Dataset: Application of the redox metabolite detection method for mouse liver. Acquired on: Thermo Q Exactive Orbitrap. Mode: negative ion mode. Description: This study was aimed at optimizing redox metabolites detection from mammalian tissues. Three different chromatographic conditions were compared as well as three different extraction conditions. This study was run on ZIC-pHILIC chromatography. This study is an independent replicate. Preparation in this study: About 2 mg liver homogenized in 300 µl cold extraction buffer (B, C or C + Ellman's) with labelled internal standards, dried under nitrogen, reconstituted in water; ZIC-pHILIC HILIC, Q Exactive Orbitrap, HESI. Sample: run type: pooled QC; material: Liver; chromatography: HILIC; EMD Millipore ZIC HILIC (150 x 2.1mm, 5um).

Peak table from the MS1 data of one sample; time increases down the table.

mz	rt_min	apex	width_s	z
372.067	7.33	2.2e4	3	-
201.077	7.33	1.9e4	11	-
77.970	7.36	1.9e4	23	-
321.211	7.36	1.8e4	9	-
194.906	7.36	1.6e4	8	-
156.952	7.36	1.6e4	6	-
139.015	7.36	1.6e4	12	-
123.020	7.36	1.6e4	12	-
295.228	7.36	1.5e4	7	-
420.855	7.36	1.5e4	8	-
206.031	7.38	6.9e4	26	-
310.878	7.38	4.4e4	81	-
266.151	7.38	3.3e4	21	-
355.074	7.38	2.5e4	14	-
299.044	7.38	2.3e4	16	-
140.035	7.38	2.1e4	14	-
164.035	7.38	1.5e4	9	-
173.958	7.41	4.7e4	68	-
586.097	7.41	3.3e4	10	-
202.049	7.41	3.2e4	17	-
416.948	7.41	2.8e4	5	-
170.997	7.41	2.6e4	35	-
122.036	7.41	1.5e4	9	-
260.993	7.43	1.6e4	5	-
96.977	7.43	9.1e4	8	-
232.925	7.43	6.2e4	23	-
292.892	7.43	2.3e4	4	-
292.544	7.43	1.9e4	6	-
190.094	7.43	1.8e4	14	-
119.035	7.43	1.6e4	12	-
86.025	7.43	1.6e4	17	-
166.015	7.43	1.5e4	9	-
72.993	7.43	1.5e4	8	-
167.058	7.46	1.9e4	11	-
112.999	7.46	1.9e4	23	-
195.051	7.46	1.7e4	18	-
223.077	7.46	1.7e4	6	-
308.013	7.46	1.6e4	13	-
139.015	7.46	1.5e4	8	-
238.889	7.48	1.9e4	13	-
97.030	7.48	1.7e4	30	-
141.019	7.48	1.6e4	11	-
313.931	7.50	2.1e4	9	-
305.051	7.51	3.6e4	17	-
138.942	7.51	3.0e4	27	-
201.113	7.51	2.4e4	104	-
242.041	7.51	2.1e4	18	-
123.009	7.51	2.0e4	21	-
164.955	7.51	1.6e4	11	-
224.028	7.51	1.6e4	5	-
151.061	7.53	5.5e4	17	-
192.103	7.53	2.2e4	11	-
213.150	7.53	2.0e4	15	-
253.145	7.53	1.8e4	5	-
109.030	7.53	1.8e4	14	-
270.946	7.53	1.6e4	6	-
297.883	7.55	1.9e4	20	-
130.015	7.56	6.4e4	23	-
284.072	7.56	2.4e4	20	-
216.099	7.56	2.4e4	14	-
151.997	7.56	2.3e4	8	-
306.898	7.56	1.8e4	12	-
112.004	7.56	1.5e4	21	-
312.902	7.58	1.6e4	13	-
312.011	7.58	1.6e4	8	-
93.019	7.61	3.5e4	17	-
137.941	7.61	2.0e4	27	-
315.058	7.61	1.6e4	12	-
94.030	7.61	1.6e4	8	-
130.096	7.61	1.5e4	12	-
223.077	7.63	2.1e4	7	-
153.092	7.63	1.9e4	6	-
272.944	7.63	1.6e4	9	-
96.978	7.66	8.6e4	11	-
134.973	7.66	3.4e4	80	-
260.929	7.66	3.2e4	74	-
211.134	7.66	2.5e4	11	-
133.066	7.66	2.2e4	29	-
416.143	7.66	2.0e4	18	-
126.020	7.66	1.6e4	8	-
221.118	7.66	1.5e4	8	-
292.892	7.66	1.5e4	9	-
352.895	7.68	1.5e4	20	-
239.140	7.68	8.2e4	3	-
163.909	7.68	7.9e4	6	-
182.010	7.68	7.5e4	6	-
196.011	7.68	6.2e4	6	-
244.986	7.68	5.1e4	6	-
131.035	7.68	4.7e4	78	-
236.979	7.68	4.6e4	7	-
198.990	7.68	3.3e4	5	-
180.990	7.68	3.0e4	9	-
90.028	7.68	2.6e4	5	-
112.999	7.68	2.5e4	17	-
80.012	7.68	2.1e4	8	-
312.011	7.68	2.1e4	6	-
373.083	7.68	1.9e4	51	-
165.997	7.68	1.9e4	9	-
206.047	7.68	1.9e4	33	-
145.087	7.68	1.8e4	9	-
141.067	7.68	1.7e4	6	-
94.993	7.71	3.3e4	74	-
305.213	7.71	2.8e4	20	-
112.040	7.71	2.6e4	169	-
114.020	7.71	2.6e4	56	-
125.024	7.71	2.3e4	23	-
166.958	7.71	2.0e4	17	-
140.036	7.71	2.0e4	27	-
286.923	7.71	1.5e4	6	-
215.093	7.71	1.5e4	6	-
93.019	7.73	4.3e4	17	-
277.145	7.73	2.8e4	12	-
130.096	7.73	2.6e4	5	-
272.944	7.73	2.0e4	6	-
227.129	7.73	1.8e4	9	-
116.929	7.73	1.8e4	12	-
259.921	7.73	1.5e4	5	-
464.991	7.73	1.5e4	12	-
257.981	7.75	5.3e4	3	-
123.902	7.76	9.7e4	36	-
306.986	7.76	8.0e4	3	-
191.108	7.76	1.8e4	9	-
197.958	7.76	1.7e4	8	-
163.040	7.76	1.6e4	12	-
292.192	7.76	1.6e4	5	-
235.134	7.76	1.6e4	15	-
288.887	7.78	1.8e4	18	-
251.999	7.80	1.5e4	12	-
335.050	7.81	4.6e4	14	-
210.983	7.81	2.2e4	21	-
163.077	7.81	2.1e4	63	-
286.891	7.81	1.8e4	9	-
166.014	7.81	1.7e4	6	-
185.007	7.81	1.6e4	11	-
189.003	7.84	8.1e4	17	-
94.984	7.84	3.0e4	15	-
166.023	7.84	2.8e4	39	-
96.009	7.84	2.4e4	59	-
94.978	7.84	2.4e4	11	-
197.155	7.84	2.0e4	63	-
248.003	7.86	3.6e4	12	-
183.139	7.86	2.1e4	20	-
168.019	7.86	2.1e4	14	-
164.955	7.86	1.9e4	26	-
280.207	7.86	1.7e4	9	-
192.103	7.86	1.6e4	12	-
246.981	7.86	1.6e4	8	-
331.054	7.89	3.4e4	11	-
141.018	7.89	1.6e4	8	-
110.025	7.91	7.1e4	268	-
135.045	7.91	5.6e4	503	-
153.092	7.91	3.5e4	21	-
207.139	7.91	3.1e4	15	-
100.041	7.91	2.8e4	127	-
167.038	7.91	2.6e4	14	-
222.099	7.91	2.0e4	8	-
149.061	7.91	1.9e4	15	-
170.833	7.91	1.9e4	14	-
114.056	7.91	1.5e4	12	-
166.066	7.91	1.5e4	6	-
105.936	7.91	1.5e4	8	-
808.123	7.94	6.3e4	14	-
338.973	7.94	3.2e4	14	-
223.134	7.94	3.1e4	5	-
123.045	7.94	1.8e4	8	-
286.912	7.94	1.7e4	19	-
321.044	7.94	1.6e4	14	-
591.944	7.96	1.6e4	14	-
99.009	7.96	9.0e4	86	-
254.698	7.96	7.5e4	12	3
86.025	7.96	2.5e4	18	-
312.902	7.96	1.6e4	5	-
288.909	7.96	1.5e4	12	-
208.935	7.99	7.7e4	23	-
136.863	7.99	3.3e4	30	-
125.097	7.99	2.6e4	50	-
165.997	7.99	2.2e4	29	-
98.967	7.99	2.0e4	11	-
427.079	7.99	1.5e4	3	-
132.868	8.01	9.7e4	29	-
134.865	8.01	6.3e4	29	-
208.986	8.01	6.3e4	29	-
293.049	8.01	5.8e4	12	-
279.053	8.01	5.7e4	9	-
96.970	8.01	5.6e4	29	-
192.989	8.01	3.5e4	12	-
221.182	8.01	3.1e4	36	-
404.058	8.01	2.8e4	12	-
210.932	8.01	2.8e4	24	-
199.134	8.01	2.6e4	63	-
296.952	8.01	1.9e4	12	-
238.007	8.01	1.8e4	15	-
97.030	8.01	1.7e4	17	-
186.115	8.01	1.6e4	12	-
80.012	8.01	1.6e4	21	-
239.004	8.04	6.3e4	17	-
426.938	8.04	5.3e4	5	-
163.908	8.04	4.9e4	8	-
259.985	8.04	4.7e4	4	-
99.045	8.04	3.5e4	293	-
